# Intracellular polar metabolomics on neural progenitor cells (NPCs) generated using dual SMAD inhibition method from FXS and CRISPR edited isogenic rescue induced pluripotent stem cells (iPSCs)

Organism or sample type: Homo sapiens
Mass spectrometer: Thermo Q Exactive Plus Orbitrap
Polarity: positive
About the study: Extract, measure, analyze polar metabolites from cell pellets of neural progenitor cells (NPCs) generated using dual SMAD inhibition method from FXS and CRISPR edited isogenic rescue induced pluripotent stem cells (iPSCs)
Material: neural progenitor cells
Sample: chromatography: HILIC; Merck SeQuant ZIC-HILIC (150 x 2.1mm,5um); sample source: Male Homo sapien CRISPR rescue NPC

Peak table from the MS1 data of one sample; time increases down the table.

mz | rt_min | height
246.112 | 6.94 | 8.3e4
180.087 | 6.94 | 7.1e4
167.101 | 6.94 | 6.6e4
105.122 | 6.96 | 1.3e5
252.191 | 6.96 | 8.5e4
229.154 | 6.96 | 8.1e4
202.155 | 6.96 | 7.0e4
123.078 | 6.96 | 6.9e4
388.341 | 6.96 | 6.4e4
225.123 | 6.96 | 6.2e4
383.217 | 6.96 | 5.9e4
156.990 | 6.98 | 7.9e4
203.223 | 6.98 | 7.6e4
280.983 | 6.98 | 7.6e4
204.178 | 6.98 | 6.8e4
275.091 | 6.98 | 6.3e4
125.038 | 7.01 | 1.8e5
118.082 | 7.01 | 1.7e5
255.100 | 7.01 | 1.3e5
124.041 | 7.01 | 1.2e5
218.113 | 7.01 | 8.4e4
169.072 | 7.01 | 6.4e4
180.044 | 7.01 | 5.1e4
106.106 | 7.03 | 3.6e5
128.954 | 7.03 | 2.6e5
141.051 | 7.03 | 1.6e5
179.154 | 7.03 | 1.0e5
230.102 | 7.03 | 8.8e4
150.112 | 7.03 | 7.9e4
283.175 | 7.03 | 7.8e4
149.107 | 7.03 | 6.7e4
126.077 | 7.03 | 5.7e4
452.880 | 7.06 | 1.2e5
158.165 | 7.06 | 8.5e4
170.096 | 7.06 | 7.5e4
209.149 | 7.06 | 6.5e4
253.175 | 7.06 | 6.0e4
191.186 | 7.08 | 1.4e5
106.099 | 7.08 | 1.2e5
142.123 | 7.08 | 7.8e4
257.258 | 7.08 | 7.6e4
82.014 | 7.10 | 1.1e5
375.937 | 7.10 | 8.1e4
117.139 | 7.10 | 7.8e4
165.138 | 7.10 | 7.7e4
171.116 | 7.10 | 7.3e4
200.058 | 7.10 | 6.8e4
278.247 | 7.10 | 6.4e4
179.118 | 7.13 | 1.8e5
163.110 | 7.13 | 1.7e5
183.160 | 7.13 | 1.2e5
137.107 | 7.13 | 8.3e4
114.128 | 7.13 | 7.2e4
164.070 | 7.13 | 6.2e4
256.983 | 7.13 | 4.9e4
146.109 | 7.15 | 4.6e5
263.196 | 7.15 | 2.3e5
207.017 | 7.15 | 7.9e4
300.201 | 7.15 | 7.8e4
163.123 | 7.15 | 7.4e4
97.029 | 7.15 | 6.2e4
146.107 | 7.17 | 1.4e5
264.191 | 7.17 | 1.3e5
103.039 | 7.17 | 5.5e4
116.127 | 7.17 | 5.1e4
294.202 | 7.20 | 1.2e5
311.944 | 7.20 | 8.2e4
122.096 | 7.20 | 7.3e4
163.144 | 7.20 | 6.1e4
177.066 | 7.20 | 5.9e4
124.112 | 7.20 | 5.4e4
146.165 | 7.22 | 3.5e5
183.149 | 7.22 | 8.8e4
189.160 | 7.22 | 7.2e4
159.092 | 7.22 | 7.1e4
160.062 | 7.22 | 5.6e4
100.051 | 7.22 | 5.2e4
150.128 | 7.25 | 1.8e5
212.084 | 7.25 | 8.0e4
244.129 | 7.25 | 7.1e4
126.128 | 7.25 | 5.7e4
101.017 | 7.27 | 9.5e4
114.078 | 7.27 | 8.1e4
236.035 | 7.27 | 7.9e4
198.001 | 7.27 | 6.0e4
157.170 | 7.27 | 4.7e4
150.077 | 7.29 | 2.1e5
284.196 | 7.29 | 1.8e5
80.948 | 7.29 | 1.1e5
261.126 | 7.29 | 1.1e5
89.071 | 7.29 | 6.7e4
239.248 | 7.29 | 6.4e4
296.045 | 7.29 | 5.9e4
116.090 | 7.29 | 5.7e4
140.107 | 7.29 | 4.8e4
166.053 | 7.32 | 3.2e5
118.091 | 7.32 | 1.5e5
116.143 | 7.32 | 9.0e4
195.088 | 7.32 | 7.7e4
170.096 | 7.32 | 7.3e4
